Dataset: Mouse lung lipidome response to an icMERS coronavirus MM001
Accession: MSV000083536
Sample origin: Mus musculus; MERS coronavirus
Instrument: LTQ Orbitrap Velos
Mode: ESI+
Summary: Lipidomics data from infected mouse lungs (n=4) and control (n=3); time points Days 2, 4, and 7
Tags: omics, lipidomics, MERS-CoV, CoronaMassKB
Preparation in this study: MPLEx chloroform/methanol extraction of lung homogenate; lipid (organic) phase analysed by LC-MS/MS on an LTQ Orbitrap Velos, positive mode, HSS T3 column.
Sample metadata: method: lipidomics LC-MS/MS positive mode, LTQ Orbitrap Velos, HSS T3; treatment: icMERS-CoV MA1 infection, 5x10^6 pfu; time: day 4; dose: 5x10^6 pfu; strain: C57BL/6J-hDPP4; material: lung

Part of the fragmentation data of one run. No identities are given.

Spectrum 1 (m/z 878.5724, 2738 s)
<pre>
    183.9993(12)
    518.6768(5)
    569.1631(4)
    575.6650(12)
    579.7887(5)
    599.6786(10)
    613.6947(5)
    614.6193(7)
    671.5934(5)
    679.5352(5)
    693.8243(11)
    718.7834(4)
    720.6533(4)
    733.8779(4)
    737.8179(6)
    757.8883(6)
    781.9058(5)
    791.2035(21)
    791.9346(5)
    793.6995(4)
    804.7218(4)
    818.8350(11)
    819.5906(6)
    820.7125(8)
    832.6121(4)
    833.8497(6)
    842.7334(22)
    860.6945(100)
    861.8163(27)
    869.5973(6)
</pre>

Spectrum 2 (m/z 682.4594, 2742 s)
<pre>
    184.1412(9)
    185.0759(6)
    186.1975(7)
    219.2298(21)
    325.3502(8)
    343.4141(5)
    360.2706(6)
    364.4443(5)
    383.4622(5)
    416.2997(7)
    417.3093(6)
    447.5240(12)
    475.2091(6)
    496.5517(5)
    497.5209(7)
    512.7374(10)
    558.7661(13)
    584.5739(9)
    595.8157(7)
    601.7281(7)
    606.6152(10)
    619.6876(15)
    622.4864(24)
    623.6380(11)
    624.6979(23)
    626.4495(14)
    636.8036(5)
    637.6397(17)
    646.6425(7)
    647.5693(23)
    663.9926(7)
    664.6379(66)
    665.5498(100)
    670.9404(7)
    673.5688(15)
    674.1748(6)
</pre>

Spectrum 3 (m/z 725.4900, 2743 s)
<pre>
    146.9816(31)
    184.0730(19)
    540.4745(21)
    541.4775(82)
    542.4807(100)
    665.4685(18)
    666.4731(31)
</pre>

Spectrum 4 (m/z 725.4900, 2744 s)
<pre>
    664.6775(11)
    665.6307(100)
    666.6217(38)
</pre>

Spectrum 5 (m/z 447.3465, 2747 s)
<pre>
    99.1005(21)
    141.0979(82)
    149.0335(9)
    289.2045(100)
    307.2423(45)
</pre>

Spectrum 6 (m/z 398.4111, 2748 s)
<pre>
    97.1011(4)
    102.0915(8)
    338.3784(43)
    356.3882(100)
    368.3910(5)
    370.3338(5)
    380.3898(47)
</pre>

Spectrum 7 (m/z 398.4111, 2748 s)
<pre>
    199.1776(6)
    255.1031(11)
    299.1993(57)
    338.4153(19)
    339.3727(5)
    340.2627(5)
    353.3257(4)
    357.4428(15)
    363.3381(6)
    380.4463(100)
    381.3752(39)
</pre>

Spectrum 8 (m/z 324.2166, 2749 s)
<pre>
    156.0787(4)
    180.0419(4)
    205.2124(6)
    239.9230(4)
    264.0916(13)
    267.1073(4)
    279.2469(100)
    282.2351(6)
    306.3474(42)
    307.3053(23)
</pre>

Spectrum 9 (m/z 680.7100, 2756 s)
<pre>
    184.0730(100)
    185.0766(27)
    186.0771(13)
</pre>

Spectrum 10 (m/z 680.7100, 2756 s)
<pre>
    184.0724(22)
    185.0822(9)
    341.4156(100)
    662.6096(7)
    663.5538(5)
</pre>

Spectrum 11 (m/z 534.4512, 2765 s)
<pre>
    435.3385(4)
    436.3760(8)
    447.4976(34)
    474.5733(7)
    475.4308(5)
    476.4717(14)
    479.4537(12)
    490.5454(4)
    499.3720(6)
    502.5222(7)
    516.4969(100)
    517.5483(35)
</pre>

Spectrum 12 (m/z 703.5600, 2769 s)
<pre>
    184.1352(100)
    185.1514(30)
    186.1080(13)
    685.7498(16)
</pre>

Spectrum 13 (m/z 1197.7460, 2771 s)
<pre>
    271.2283(11)
    431.5082(13)
    464.5630(18)
    485.8477(15)
    567.6104(17)
    651.5488(12)
    673.7216(8)
    725.9078(9)
    742.7146(13)
    758.0343(10)
    762.8719(17)
    821.7070(21)
    833.9568(9)
    836.6884(11)
    855.9624(21)
    872.7164(12)
    877.5219(9)
    884.8469(8)
    895.8021(8)
    911.8740(19)
    913.6418(9)
    923.9908(9)
    941.4893(13)
    965.6746(17)
    1050.8928(24)
    1061.9336(8)
    1086.9774(21)
    1100.0819(8)
    1105.9630(14)
    1111.1665(15)
    1123.7345(9)
    1139.9755(16)
    1141.0013(24)
    1153.7145(11)
    1166.1108(100)
    1180.1031(25)
</pre>

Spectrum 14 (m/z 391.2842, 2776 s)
<pre>
    113.0862(35)
    148.9911(95)
    167.0500(17)
    261.0695(21)
    279.1818(100)
</pre>

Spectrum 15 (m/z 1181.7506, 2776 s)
<pre>
    530.6964(10)
    531.7300(10)
    532.7365(10)
    548.7095(9)
    549.6158(14)
    550.7639(12)
    710.6906(5)
    711.8092(11)
    712.6821(10)
    753.6548(5)
    873.2655(28)
    873.8954(62)
    874.9104(100)
    1050.0500(5)
    1052.0096(6)
    1107.9130(7)
    1122.1118(9)
    1122.7999(5)
    1164.1859(5)
</pre>

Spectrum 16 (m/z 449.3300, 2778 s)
<pre>
    97.1066(7)
    141.1223(79)
    142.1246(62)
    149.1807(17)
    151.1591(7)
    247.2659(6)
    289.1764(52)
    290.2280(81)
    291.2505(100)
    309.3696(34)
    333.3466(4)
    353.6967(6)
    389.3562(24)
    390.3215(7)
    391.4291(15)
    408.4398(5)
    432.4739(23)
</pre>

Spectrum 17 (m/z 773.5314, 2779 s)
<pre>
    184.0426(56)
    185.0766(5)
    383.3068(11)
    384.3397(14)
    388.2909(17)
    389.3495(8)
    390.3236(39)
    391.3684(41)
    493.3012(7)
    497.5374(6)
    507.4341(5)
    588.6526(13)
    590.6365(4)
    601.6086(63)
    602.4180(4)
    632.4801(18)
    649.7157(7)
    661.6393(5)
    675.7240(13)
    685.8202(5)
    713.7169(14)
    714.6562(14)
    715.6124(10)
    717.7102(6)
    728.7681(4)
    730.6436(15)
    737.8551(7)
    741.6501(11)
    755.6344(100)
    756.5472(21)
    764.1655(6)
</pre>

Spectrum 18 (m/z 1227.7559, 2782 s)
<pre>
    264.3244(4)
    486.5707(4)
    509.5183(6)
    520.7621(22)
    521.6729(11)
    522.6150(9)
    538.1669(8)
    559.5349(10)
    606.8768(13)
    728.5539(5)
    774.8209(7)
    801.6532(6)
    824.6519(12)
    845.0587(5)
    846.1642(23)
    846.8160(27)
    867.8950(7)
    889.7013(7)
    901.9462(6)
    913.8020(7)
    914.7397(14)
    945.8875(6)
    962.4457(6)
    973.7081(7)
    987.8042(5)
    1008.8086(11)
    1036.5231(9)
    1103.9564(6)
    1146.1787(5)
    1153.9481(7)
    1166.3079(6)
    1169.5671(4)
    1210.0128(100)
</pre>

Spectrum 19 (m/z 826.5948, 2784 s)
<pre>
    184.1196(37)
    627.7124(6)
    641.6333(8)
    643.6788(11)
    685.6958(6)
    766.6909(12)
    767.6351(68)
    792.8002(8)
    808.7762(100)
</pre>

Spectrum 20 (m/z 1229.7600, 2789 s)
<pre>
    309.3557(7)
    314.3142(7)
    521.5984(13)
    552.8816(17)
    600.6714(8)
    738.2905(21)
    745.8837(7)
    747.6310(22)
    792.8213(11)
    798.7878(10)
    845.6647(9)
    847.7344(13)
    849.5601(13)
    893.9757(9)
    894.6438(25)
    904.6984(9)
    938.8804(29)
    948.8491(16)
    981.8086(17)
    1022.0641(10)
    1038.1771(17)
    1043.8821(10)
    1053.8799(7)
    1067.7874(15)
    1088.9796(23)
    1099.9979(8)
    1113.8870(14)
    1152.2078(21)
    1167.2695(8)
    1169.8138(6)
    1171.9844(26)
    1180.0171(7)
    1194.1313(31)
    1212.0499(100)
    1213.1377(13)
    1220.6752(21)
</pre>

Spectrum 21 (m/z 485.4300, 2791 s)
<pre>
    148.9840(6)
    289.2943(4)
    291.3020(5)
    302.3066(6)
    359.1288(12)
    380.4260(5)
    411.4251(6)
    425.5145(10)
    426.4431(7)
    428.8430(17)
    443.6966(7)
    449.4184(14)
    450.5073(6)
    453.5281(7)
    457.5070(5)
    467.4767(100)
    468.4507(33)
    469.8963(6)
    477.0988(16)
</pre>

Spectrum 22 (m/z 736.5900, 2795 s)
<pre>
    184.0732(36)
    185.0768(8)
    227.2001(96)
    255.2316(100)
</pre>

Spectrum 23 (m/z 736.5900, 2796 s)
<pre>
    184.0134(14)
    227.1745(79)
    255.2094(100)
    595.6257(5)
    719.6024(7)
</pre>

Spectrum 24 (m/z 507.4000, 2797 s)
<pre>
    447.5205(8)
    448.4482(7)
    451.4314(7)
    461.3322(10)
    462.4977(15)
    471.5547(10)
    489.5606(100)
    490.5308(7)
</pre>

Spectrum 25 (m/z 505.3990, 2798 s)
<pre>
    152.0860(6)
    163.1039(7)
    175.1347(9)
    195.1786(11)
    205.2433(7)
    225.2332(10)
    251.2334(21)
    305.7081(5)
    376.3666(16)
    388.3145(39)
    415.3349(19)
    431.8770(20)
    445.3814(9)
    459.4569(15)
    464.3687(6)
    475.5206(19)
    487.4960(100)
    488.3513(41)
</pre>

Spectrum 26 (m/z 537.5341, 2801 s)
<pre>
    281.1978(7)
    282.1599(9)
    504.1924(26)
    505.2646(8)
    520.0414(100)
    521.1039(30)
</pre>

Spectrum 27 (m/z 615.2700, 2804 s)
<pre>
    239.2841(21)
    240.2767(8)
    241.2501(7)
    327.4062(26)
    329.3794(9)
    341.1540(5)
    342.0681(10)
    596.4198(5)
    597.7228(22)
    598.4346(100)
</pre>

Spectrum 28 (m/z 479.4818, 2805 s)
<pre>
    109.0924(61)
    111.0904(48)
    123.0690(57)
    125.0977(55)
    127.0589(12)
    137.1019(50)
    139.0886(32)
    149.0674(10)
    151.1074(83)
    153.1107(22)
    165.1465(41)
    177.2219(6)
    179.1604(38)
    191.1471(24)
    193.1352(76)
    205.1642(8)
    207.2230(26)
    219.2343(6)
    221.2148(12)
    233.2219(24)
    249.2609(10)
    263.2558(7)
    275.2262(12)
    277.3269(11)
    305.3461(7)
    359.3801(7)
    377.4309(7)
    391.4660(6)
    401.4034(8)
    417.4567(13)
    419.4442(9)
    434.4927(10)
    435.4720(21)
    443.5120(67)
    461.4952(100)
    462.4047(20)
</pre>

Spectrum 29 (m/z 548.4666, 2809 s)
<pre>
    390.4685(4)
    447.4616(6)
    461.5330(5)
    473.6832(4)
    488.5101(6)
    490.5040(5)
    502.5469(7)
    503.5509(9)
    505.3644(4)
    513.5312(6)
    530.6637(100)
    531.6434(47)
    540.1896(6)
</pre>

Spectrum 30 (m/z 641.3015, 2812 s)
<pre>
    185.1393(7)
    217.2226(9)
    267.3354(8)
    283.2333(20)
    284.1978(11)
    301.2628(8)
    349.2115(7)
    369.3179(9)
    377.7630(8)
    413.7059(7)
    451.2106(7)
    453.4062(9)
    456.5208(8)
    479.2725(7)
    500.5544(57)
    517.5964(10)
    529.4807(8)
    543.5541(6)
    563.7216(7)
    565.6086(18)
    567.6182(10)
    572.6607(41)
    578.5374(7)
    581.4655(13)
    583.5014(14)
    585.5569(83)
    595.3011(13)
    596.5858(35)
    598.5483(21)
    605.5580(15)
    606.4779(15)
    622.8309(21)
    623.5963(100)
    624.5735(56)
    630.1876(7)
    633.5189(7)
</pre>
